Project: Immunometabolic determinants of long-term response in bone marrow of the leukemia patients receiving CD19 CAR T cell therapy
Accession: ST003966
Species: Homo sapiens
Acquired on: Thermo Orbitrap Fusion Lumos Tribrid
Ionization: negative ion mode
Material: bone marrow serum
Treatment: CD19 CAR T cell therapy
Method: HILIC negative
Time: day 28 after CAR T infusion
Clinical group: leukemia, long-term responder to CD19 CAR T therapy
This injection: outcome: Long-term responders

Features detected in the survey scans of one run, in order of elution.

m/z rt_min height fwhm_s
211.084 1.61 2.3e5 8
176.998 1.61 7.5e4 11
265.063 1.61 7.2e4 6
155.071 1.62 7.7e5 7
387.185 1.63 6.6e5 28
583.382 1.63 1.8e5 15
379.591 1.63 1.4e5 16
224.072 1.63 1.2e5 7
471.729 1.63 1.2e5 9
267.091 1.63 1.1e5 35
224.075 1.63 8.9e4 8
232.561 1.63 7.3e4 6
427.198 1.64 4.0e5 16
580.363 1.64 3.9e5 29
225.561 1.64 1.8e5 9
192.067 1.64 1.6e5 6
221.082 1.64 1.2e5 9
423.239 1.64 1.0e5 9
603.349 1.64 8.0e4 14
129.052 1.65 2.1e5 11
167.083 1.65 2.0e5 8
508.341 1.66 1.4e5 22
602.348 1.66 1.1e5 18
342.265 1.66 1.0e5 5
186.097 1.66 8.8e4 4
172.088 1.66 5.1e5 11
582.378 1.66 5.0e5 29
216.078 1.66 4.8e5 12
386.173 1.66 4.7e5 28
341.966 1.66 2.8e5 37
263.023 1.66 2.2e5 15
506.325 1.66 1.2e5 16
174.056 1.67 7.5e5 12
130.066 1.67 7.0e5 7
297.125 1.67 1.1e5 53
428.201 1.67 9.9e4 16
591.391 1.67 8.7e4 11
112.015 1.68 3.4e5 31
244.138 1.68 7.1e4 6
195.066 1.69 1.3e5 10
